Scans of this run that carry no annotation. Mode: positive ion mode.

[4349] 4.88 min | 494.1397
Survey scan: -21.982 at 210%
#Ion m/z,norm. int.
72.907,20
116.074,40
120.975,20
159.904,20
160.045,40
198.056,20
203.198,20
209.127,20
212.051,20
231.902,20
253.119,20
257.203,20
257.968,20
278.192,20
284.185,20
294.030,20
319.137,20
330.136,20
344.129,20
346.071,20
357.070,20
366.229,20
368.130,20
379.077,100
427.099,20
488.124,20
488.338,40
494.144,80

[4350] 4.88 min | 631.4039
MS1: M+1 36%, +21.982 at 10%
#Ion m/z,norm. int.
98.995,6
156.097,6
160.034,12
195.124,6
213.024,6
219.143,6
226.054,6
236.879,6
293.678,6
300.246,6
351.112,6
379.066,6
379.942,6
397.878,6
416.945,6
422.106,6
445.539,6
453.390,6
456.093,12
467.302,6
481.073,6
512.321,12
516.127,6
516.740,6
517.088,6
571.092,6
573.775,6
631.406,100

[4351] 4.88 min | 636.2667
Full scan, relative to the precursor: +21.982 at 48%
#Ion m/z,norm. int.
103.083,13
160.043,13
164.209,13
292.302,13
298.899,13
300.107,13
336.661,13
382.062,13
386.144,13
406.128,63
416.991,13
428.104,13
466.085,13
467.998,13
473.685,13
503.107,13
505.218,13
517.114,13
521.196,100
538.134,25
539.191,13
544.743,13
547.752,13
549.213,13
551.122,25
558.042,13
571.320,13
631.396,25

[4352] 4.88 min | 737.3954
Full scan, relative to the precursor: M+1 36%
#Ion m/z,norm. int.
74.995,12
132.860,12
160.034,12
196.115,12
227.989,12
323.217,12
355.743,24
371.999,24
378.180,12
380.084,12
406.114,12
447.068,12
482.291,12
500.846,12
507.048,12
521.193,24
523.287,10
525.521,10
549.141,12
556.516,12
622.051,12
622.514,12
636.353,12
660.645,12
677.223,12
685.989,12
706.174,12
737.404,100

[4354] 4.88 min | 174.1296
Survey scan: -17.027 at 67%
#Ion m/z,norm. int.
43.019,14
45.035,33
46.067,70
57.049,11
58.995,7
69.037,14
70.069,41
71.063,100
83.063,7
86.061,25
87.046,100
88.091,7
101.021,18
104.075,7
116.074,7
125.073,7
128.109,7
174.131,14

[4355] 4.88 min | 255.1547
#Ion m/z,norm. int.
56.967,8
70.068,50
71.063,5
87.047,5
94.066,5
98.976,100
105.999,11
110.075,37
125.071,5
126.038,5
136.013,8
152.005,5
154.025,15
156.082,14
168.036,8
196.032,5
209.118,5
214.047,27

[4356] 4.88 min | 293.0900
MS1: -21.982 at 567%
#Ion m/z,norm. int.
52.056,33
70.067,67
72.061,33
98.981,67
110.073,33
117.898,33
119.073,33
120.106,67
154.027,33
156.073,33
158.981,33
161.897,33
168.040,33
172.086,100
177.119,67
186.934,29
188.050,29
190.089,29
191.169,29
194.130,29
195.832,29
196.036,29
197.002,29
201.122,33
209.139,33
214.049,33
251.996,33
291.193,33

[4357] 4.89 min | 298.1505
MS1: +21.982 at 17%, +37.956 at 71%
#Ion m/z,norm. int.
44.997,20
56.963,20
58.069,20
70.067,100
98.975,60
116.073,20
122.955,20
126.030,20
156.041,100
161.036,20
166.114,40
193.113,20
195.003,20
196.923,40
198.979,40
212.192,17
214.757,17
214.938,20
215.091,17
216.995,20
239.125,20
240.121,20
253.102,20
256.982,40
257.126,40
264.073,20
275.891,20
289.699,20

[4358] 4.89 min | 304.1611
#Ion m/z,norm. int.
70.067,33
116.074,100
130.053,14

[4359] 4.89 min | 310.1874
#Ion m/z,norm. int.
70.067,100
81.049,4
98.061,9
116.074,62
122.075,22
123.078,29
126.057,6
130.057,10
154.024,22
170.068,52
171.070,45
188.079,21
189.082,26
213.129,35
251.087,4
269.089,29

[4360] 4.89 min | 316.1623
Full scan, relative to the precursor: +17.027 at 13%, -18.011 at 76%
#Ion m/z,norm. int.
70.064,100
72.046,18
74.061,55
89.901,18
113.073,18
114.062,36
116.076,91
122.075,36
123.081,18
126.035,18
127.077,18
142.098,18
154.031,55
155.065,18
158.010,18
162.053,18
170.075,36
171.072,55
171.979,18
183.012,18
188.079,55
189.086,55
195.077,36
199.084,18
213.131,55
223.084,36
269.098,55
271.158,36

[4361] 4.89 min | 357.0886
#Ion m/z,norm. int.
70.067,100
98.979,50
108.118,50
114.057,50
116.079,100
122.145,50
147.087,50
151.130,50
155.037,50
160.034,100
169.103,50
183.158,100
187.109,50
198.025,50
200.927,50
201.072,50
209.106,50
211.039,50
216.966,50
223.126,50
226.071,50
227.994,100
238.871,50
240.073,50
244.141,50
255.181,50
256.955,50
272.027,100

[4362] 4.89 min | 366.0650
#Ion m/z,norm. int.
70.067,28
116.073,100
138.057,5
253.144,5
269.098,5

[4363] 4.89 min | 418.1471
#Ion m/z,norm. int.
70.068,16
116.076,24
154.024,16
154.829,8
158.843,8
163.146,8
188.004,8
227.038,8
237.024,8
251.071,8
253.088,8
259.093,8
265.195,7
267.020,8
268.119,7
269.825,7
281.986,8
285.070,16
286.126,8
298.046,8
303.082,100
316.156,8
321.088,8
329.125,8
358.093,16
359.757,8
373.733,8
374.132,8

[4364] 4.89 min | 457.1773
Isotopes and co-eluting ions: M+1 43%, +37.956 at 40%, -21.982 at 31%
#Ion m/z,norm. int.
69.002,6
99.134,6
116.070,11
124.009,6
171.909,11
179.899,6
183.053,53
201.060,6
227.040,28
234.056,6
243.726,6
245.051,6
262.807,6
269.100,6
269.998,6
271.013,6
281.097,17
282.201,6
283.037,6
285.100,6
296.307,6
298.117,62
299.105,11
303.080,11
310.123,6
313.222,6
322.315,6
342.109,100

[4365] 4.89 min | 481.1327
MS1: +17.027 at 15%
#Ion m/z,norm. int.
70.064,8
116.073,100

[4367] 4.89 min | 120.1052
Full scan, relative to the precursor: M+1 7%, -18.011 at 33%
#Ion m/z,norm. int.
43.019,10
58.067,100
59.076,47
60.083,10
77.041,4
102.093,86
120.106,6

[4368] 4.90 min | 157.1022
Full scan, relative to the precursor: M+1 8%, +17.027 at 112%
#Ion m/z,norm. int.
42.034,10
70.068,100
116.074,6

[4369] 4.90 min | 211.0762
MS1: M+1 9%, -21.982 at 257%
#Ion m/z,norm. int.
42.035,9
43.051,9
70.067,100
83.055,9
93.046,9
102.857,9
111.087,9
112.025,9
116.076,9
135.917,8
138.061,8
139.057,9
141.083,8
146.867,8
149.875,8
150.017,8
151.049,9
151.818,8
152.028,9
153.153,8
154.175,8
154.872,8
156.071,8
157.110,8
159.095,8
159.957,8
160.888,8
169.054,9

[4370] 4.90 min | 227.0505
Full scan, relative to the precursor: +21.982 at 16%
#Ion m/z,norm. int.
56.051,25
82.063,25
84.047,75
85.001,25
90.892,25
96.081,25
97.999,25
98.983,25
103.011,25
109.063,25
112.052,100
112.999,25
114.098,25
116.059,25
122.148,25
124.012,25
126.025,25
130.055,25
138.824,25
151.823,21
152.062,21
154.027,21
155.936,21
157.001,21
157.883,21
165.056,25
168.140,25
181.064,25

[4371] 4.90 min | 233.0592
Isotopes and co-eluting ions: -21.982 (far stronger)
#Ion m/z,norm. int.
45.047,67
58.063,33
59.072,33
62.956,33
70.068,100
72.073,33
85.032,67
90.004,33
98.061,33
116.076,100
117.077,33
118.086,33
130.050,33
132.954,33
144.107,33
149.110,29
156.069,29
158.955,29
173.129,33
174.146,29
174.840,29
176.060,29
176.173,29
178.111,29
178.996,29
185.031,29
187.061,29
188.953,29

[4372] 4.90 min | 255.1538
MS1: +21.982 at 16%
#Ion m/z,norm. int.
56.964,11
70.066,45
95.066,7
98.978,100
110.075,62
136.008,15
152.007,7
154.025,15
156.082,15
164.124,7
168.041,15
172.031,7
214.041,25

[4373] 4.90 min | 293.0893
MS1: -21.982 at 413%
#Ion m/z,norm. int.
67.983,50
70.068,50
71.952,100
91.055,50
93.042,50
98.975,50
100.036,50
110.075,50
112.120,100
123.969,50
139.816,50
144.112,50
152.036,50
154.076,50
164.113,50
170.053,50
173.035,50
191.134,43
191.858,43
192.862,50
195.083,50
196.131,50
196.877,43
199.978,43
204.123,43
214.049,50
221.869,50
225.264,50

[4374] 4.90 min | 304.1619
#Ion m/z,norm. int.
70.067,39
116.073,100
130.053,16

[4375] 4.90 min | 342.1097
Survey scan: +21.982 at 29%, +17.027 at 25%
#Ion m/z,norm. int.
70.067,35
84.048,4
97.992,13
116.074,100
124.008,9
130.058,11
142.085,7
143.092,4
147.083,4
166.020,4
183.046,41
215.961,4
227.048,4
229.166,4
237.164,4
239.094,7
255.178,4
283.177,4
298.117,4

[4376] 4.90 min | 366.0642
#Ion m/z,norm. int.
70.068,37
116.071,100
183.052,11
325.056,7

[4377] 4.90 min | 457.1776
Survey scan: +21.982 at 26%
#Ion m/z,norm. int.
62.895,11
67.068,11
68.064,11
70.070,11
76.016,11
116.070,34
129.924,11
160.039,22
165.034,11
178.029,11
183.050,56
198.134,11
227.040,45
228.994,11
236.049,11
239.077,22
251.309,11
260.114,11
277.096,11
281.085,22
281.319,11
290.850,11
294.097,11
298.119,100
306.082,11
324.102,22
341.109,22
342.122,56

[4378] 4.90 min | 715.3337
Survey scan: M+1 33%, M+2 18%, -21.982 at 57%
#Ion m/z,norm. int.
52.027,50
125.929,50
136.077,100
162.047,50
213.102,50
227.038,50
264.029,50
298.119,100
342.106,50
372.663,50
375.103,50
413.717,50
436.120,50
445.067,50
455.265,50
486.482,50
505.473,43
508.901,50
510.091,43
527.239,50
541.815,50
581.754,50
602.743,50
628.182,50
646.993,50
677.084,50
695.359,50
695.622,50

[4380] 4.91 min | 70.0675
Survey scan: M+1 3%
#Ion m/z,norm. int.
41.041,8
42.034,2
43.057,4
44.051,1
53.042,2
54.039,1
68.053,8
70.067,100

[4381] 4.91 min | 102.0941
#Ion m/z,norm. int.
41.040,8
43.019,4
56.053,4
58.066,100
59.073,27
70.067,19
87.073,4
102.092,4

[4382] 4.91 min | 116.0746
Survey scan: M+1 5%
#Ion m/z,norm. int.
70.067,100

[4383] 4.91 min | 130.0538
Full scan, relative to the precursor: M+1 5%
#Ion m/z,norm. int.
70.067,100

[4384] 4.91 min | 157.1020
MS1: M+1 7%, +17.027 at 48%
#Ion m/z,norm. int.
42.034,7
70.067,100

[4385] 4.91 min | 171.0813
#Ion m/z,norm. int.
40.015,17
40.907,14
41.039,14
42.004,14
46.063,14
46.903,14
55.057,34
56.050,34
60.047,17
70.063,100
72.045,34
74.012,17
83.064,17
84.048,34
92.888,17
95.062,17
96.069,34
97.080,17
98.110,17
98.877,17
99.032,17
121.034,17
125.079,50
126.007,17
136.844,17
140.060,17
152.180,17
153.064,17

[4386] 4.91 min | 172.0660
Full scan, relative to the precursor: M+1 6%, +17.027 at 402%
#Ion m/z,norm. int.
42.037,17
69.070,17
70.913,17
72.045,17
73.889,17
81.047,20
84.047,100
85.051,20
115.906,17
118.062,17
120.132,17
123.039,17
124.964,17
125.077,17
126.079,17
127.856,17
128.010,20
128.928,17
129.924,17
130.052,20
133.977,17
135.120,17
137.045,20
138.065,17
138.970,17
141.045,40
144.863,20
154.046,20

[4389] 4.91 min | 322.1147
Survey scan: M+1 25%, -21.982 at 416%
#Ion m/z,norm. int.
40.065,15
60.046,46
70.030,15
72.082,31
76.043,15
86.096,46
97.066,15
98.982,15
102.058,46
104.108,94
115.059,15
117.061,15
118.094,31
120.088,31
125.005,46
130.055,31
136.174,15
139.024,15
146.988,100
147.964,15
175.123,31
177.021,15
184.076,99
190.087,15
206.077,15
208.087,15
263.037,77
305.195,31

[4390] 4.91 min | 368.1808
#Ion m/z,norm. int.
43.044,9
58.032,8
59.061,8
59.988,8
64.943,8
65.895,9
70.069,18
72.085,9
89.052,9
116.074,18
118.092,9
138.053,9
176.157,9
177.152,9
205.096,18
229.147,8
231.789,8
232.943,8
233.141,8
234.144,8
252.005,9
253.111,100
269.084,9
271.128,18
277.003,9
277.202,9
327.069,9
350.159,9

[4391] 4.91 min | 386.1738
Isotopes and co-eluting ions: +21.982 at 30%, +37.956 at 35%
#Ion m/z,norm. int.
70.062,23
80.977,11
116.078,23
144.886,11
154.024,23
159.127,11
165.053,11
184.238,11
215.881,11
225.102,11
240.766,11
241.736,10
242.055,10
245.165,10
245.980,10
246.181,10
247.105,10
253.113,11
269.091,80
270.102,23
270.273,11
271.110,100
286.081,11
287.090,11
327.071,11
350.094,11
356.980,11
380.353,11

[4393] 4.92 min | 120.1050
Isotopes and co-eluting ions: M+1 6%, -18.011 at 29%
#Ion m/z,norm. int.
43.019,14
56.051,6
58.066,74
59.074,34
60.082,7
61.030,4
74.098,4
102.095,100
103.058,4

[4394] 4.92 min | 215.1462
#Ion m/z,norm. int.
44.051,4
56.051,4
56.967,4
58.065,32
59.075,16
60.083,16
70.064,32
71.069,8
72.083,100
72.959,4
82.059,4
98.059,8
98.981,12
100.085,8
102.095,62
112.079,12
112.923,4
114.060,8
114.949,4
116.076,4
118.088,8
124.897,8
128.074,16
142.996,4
154.942,8
156.069,12
157.879,4
168.154,4

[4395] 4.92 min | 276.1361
#Ion m/z,norm. int.
58.997,50
65.935,25
67.057,50
70.068,25
71.048,25
72.080,75
79.051,25
85.010,25
86.009,50
86.992,50
88.046,25
89.083,25
91.056,25
93.072,25
97.013,50
98.102,25
98.978,100
102.093,50
107.089,50
120.106,75
135.087,50
154.130,100
178.106,50
212.117,75
215.144,75
230.134,50
233.182,50
276.138,50

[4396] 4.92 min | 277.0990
#Ion m/z,norm. int.
47.950,29
50.004,33
70.063,33
76.022,33
87.009,67
97.013,33
98.981,100
135.084,67
136.010,33
142.989,33
149.028,33
154.027,67
155.126,33
156.089,33
157.024,33
160.908,67
177.048,29
178.123,29
179.779,29
180.020,29
183.095,29
184.843,29
185.048,29
186.005,33
188.015,33
235.995,33
244.851,33
259.965,33

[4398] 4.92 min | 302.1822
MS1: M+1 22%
#Ion m/z,norm. int.
56.946,5
60.083,10
70.066,100
71.088,5
72.082,10
86.098,10
98.983,5
104.108,19
106.114,5
106.865,5
113.062,5
116.081,10
117.061,5
118.056,5
125.005,10
130.052,5
132.964,5
145.037,5
154.951,5
166.074,5
169.140,24
172.954,5
184.082,43
185.077,5
186.087,10
197.215,5
206.019,10
220.035,10

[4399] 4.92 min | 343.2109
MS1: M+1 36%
#Ion m/z,norm. int.
70.066,100
71.069,18
72.083,26
72.928,9
81.057,9
116.084,9
127.093,18
128.070,9
129.113,9
132.980,9
138.988,9
141.047,9
151.099,9
154.935,9
155.091,26
160.025,9
165.038,9
172.945,18
173.094,9
183.149,18
189.137,18
200.149,18
214.018,9
229.160,9
230.129,9
231.126,9
235.287,9
284.174,18

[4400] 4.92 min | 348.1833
#Ion m/z,norm. int.
70.067,75
86.096,50
87.102,50
98.064,50
98.985,25
100.018,25
104.057,50
112.097,25
114.107,25
115.092,25
116.076,100
130.103,50
136.063,100
143.109,25
144.084,25
146.068,50
157.001,25
158.098,75
174.072,25
175.121,75
187.969,25
234.120,21
234.811,21
236.237,21
307.099,50
324.742,25
343.246,25
348.179,75

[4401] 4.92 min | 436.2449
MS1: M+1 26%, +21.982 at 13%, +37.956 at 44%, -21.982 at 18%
#Ion m/z,norm. int.
60.047,25
74.062,25
84.048,25
116.073,50
126.059,100
132.111,25
138.062,50
144.062,75
159.116,25
168.062,25
174.070,25
186.085,25
204.091,100
223.870,25
233.162,100
261.144,21
262.049,21
263.302,21
263.936,21
266.233,21
268.997,21
269.315,21
296.072,21
300.120,21
319.114,25
359.110,25
396.030,25
415.420,25

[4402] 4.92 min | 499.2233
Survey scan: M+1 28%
#Ion m/z,norm. int.
60.045,10
116.073,7
136.079,100
169.065,7
213.096,14
223.114,17
233.154,7
251.111,10
269.119,10
304.131,7
330.154,10
338.143,7

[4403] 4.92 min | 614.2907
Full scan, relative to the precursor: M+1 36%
#Ion m/z,norm. int.
73.048,25
93.029,25
109.966,25
116.079,50
119.147,25
124.158,25
125.035,25
136.085,75
182.076,25
184.057,25
213.104,25
223.120,25
231.094,25
233.109,25
251.113,75
269.126,50
276.099,25
281.062,25
304.832,25
321.320,25
338.138,50
348.171,25
366.180,75
376.166,100
394.184,75
481.203,50
488.782,50
499.231,50

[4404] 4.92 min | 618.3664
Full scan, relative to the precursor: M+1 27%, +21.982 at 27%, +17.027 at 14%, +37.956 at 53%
#Ion m/z,norm. int.
116.067,50
136.082,50
166.923,50
219.135,50
223.091,50
232.063,50
257.886,50
277.340,50
281.036,50
287.150,50
302.168,50
312.002,50
348.166,50
354.224,50
356.170,50
358.676,50
373.714,50
382.236,50
386.216,100
394.186,50
399.981,50
400.248,50
417.979,50
420.180,50
460.715,50
471.321,50
481.292,50
499.309,100

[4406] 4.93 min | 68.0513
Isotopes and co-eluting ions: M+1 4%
#Ion m/z,norm. int.
41.041,27
42.036,12
42.906,12
44.002,12
53.005,27
53.916,12
55.561,12
55.732,12
55.974,12
56.123,12
56.740,12
57.535,12
57.991,12
58.617,12
58.766,12
58.987,12
59.336,12
59.542,12
59.671,12
60.813,12
61.845,12
62.817,12
63.792,12
64.674,12
65.447,12
68.052,100

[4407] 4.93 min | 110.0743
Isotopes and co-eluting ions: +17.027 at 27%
#Ion m/z,norm. int.
41.042,43
42.009,43
49.986,43
51.009,43
55.910,43
56.056,50
56.981,50
57.892,43
60.044,43
66.035,100
67.044,43
68.050,43
69.072,43
74.947,43
75.074,50
80.880,43
81.050,43
82.053,43
83.960,43
84.945,43
88.087,43
93.045,43
94.908,43
96.018,43
99.948,43
105.969,43

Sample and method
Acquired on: ABI Sciex 6600 TripleTOF
Run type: pooled QC
This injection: sample source: MCF-7 cell; chromatography: Reversed phase; ACQUITY UPLC BEH Amide (100 x 2.1mm,1.7um); material: Breast cancer cells
Title: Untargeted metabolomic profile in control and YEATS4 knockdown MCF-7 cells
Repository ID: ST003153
